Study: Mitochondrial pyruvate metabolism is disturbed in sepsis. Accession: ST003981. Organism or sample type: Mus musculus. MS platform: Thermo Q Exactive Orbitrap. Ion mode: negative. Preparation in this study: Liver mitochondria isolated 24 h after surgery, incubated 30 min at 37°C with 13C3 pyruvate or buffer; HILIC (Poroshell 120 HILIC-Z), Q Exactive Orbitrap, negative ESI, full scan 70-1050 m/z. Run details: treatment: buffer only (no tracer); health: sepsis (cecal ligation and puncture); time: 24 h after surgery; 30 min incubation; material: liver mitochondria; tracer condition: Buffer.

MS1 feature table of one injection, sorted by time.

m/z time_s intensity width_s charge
218.078 91 2.0e6 3 -
325.124 91 1.7e6 3 1
375.152 91 1.2e6 3 -
239.124 91 1.2e6 3 -
275.147 91 6.6e5 2 -
311.113 91 6.6e5 3 -
412.145 91 4.6e5 3 -
305.157 92 4.2e6 3 1
186.100 92 3.3e6 3 -
179.056 92 3.0e6 8 1
232.093 92 2.6e6 3 -
298.113 92 2.6e6 3 -
246.120 92 2.0e6 3 -
346.183 92 1.8e6 2 -
339.139 92 1.1e6 3 -
178.072 92 7.6e5 3 -
176.093 92 7.3e5 3 -
185.094 92 4.5e5 3 -
189.088 92 6.7e6 2 -
274.140 92 3.4e6 3 1
499.106 92 1.1e6 3 -
601.221 92 1.1e6 3 1
264.108 92 9.0e5 3 -
182.049 92 5.9e5 3 -
466.123 93 1.3e7 4 1
501.193 93 8.7e6 3 1
558.216 93 2.3e6 4 1
75.916 93 2.0e6 2 -
483.133 93 1.8e6 2 1
658.233 93 1.6e6 3 1
574.210 93 1.6e6 3 -
563.183 93 1.4e6 6 1
457.049 93 1.1e6 3 -
616.257 93 1.1e6 3 -
205.083 93 9.8e5 3 -
201.088 93 6.8e5 2 -
604.210 93 6.0e5 3 -
898.277 93 5.2e5 2 -
446.150 93 1.0e7 11 1
556.165 93 7.6e6 3 1
75.916 93 5.5e6 2 -
531.204 93 5.2e6 3 1
430.156 93 3.6e6 3 1
517.189 93 3.3e6 3 1
459.044 93 3.0e6 4 1
473.162 93 2.8e6 3 1
433.119 93 2.6e6 3 1
547.199 93 1.9e6 3 -
473.060 93 1.8e6 3 -
829.292 93 1.7e6 3 1
458.046 93 1.6e6 3 -
802.282 93 1.5e6 3 1
765.227 93 1.4e6 3 -
76.027 93 1.4e6 2 -
445.155 93 1.3e6 8 -
533.183 93 1.2e6 4 -
600.299 93 1.1e6 3 -
416.139 93 1.1e6 4 1
739.144 93 9.4e5 3 -
496.178 93 9.2e5 3 -
544.199 93 9.0e5 4 -
606.225 93 8.9e5 3 -
543.204 93 8.6e5 2 -
808.238 93 8.4e5 3 -
503.172 93 6.6e5 3 -
788.266 93 6.6e5 3 -
503.161 93 6.2e5 5 -
781.201 93 5.5e5 2 -
246.109 93 5.4e5 2 -
560.195 93 5.1e5 3 -
517.071 93 4.7e5 2 -
377.084 94 8.6e6 3 1
404.103 94 6.1e6 3 1
417.123 94 5.7e6 10 1
76.028 94 3.8e6 2 -
740.141 94 2.2e6 3 -
429.124 94 1.8e6 9 1
415.108 94 1.3e6 6 -
719.201 94 1.3e6 8 1
472.178 94 1.1e6 2 -
588.226 94 9.6e5 2 -
500.234 94 7.1e5 3 -
736.135 94 4.9e5 3 -
845.275 94 1.4e6 5 1
561.215 94 7.2e5 3 -
455.100 94 5.3e5 11 -
462.128 95 2.3e6 3 1
402.118 96 9.8e5 10 -
429.161 96 6.9e5 7 -
71.013 96 2.0e6 2 -
681.209 96 1.8e6 5 -
100.284 96 1.1e6 13 -
456.171 96 6.0e5 5 -
415.144 96 5.3e5 8 -
683.694 96 5.2e5 10 -
435.090 96 4.8e5 4 -
89.024 97 6.4e6 3 -
82.585 97 4.9e6 5 -
729.229 97 3.9e6 8 1
76.139 97 3.9e6 4 -
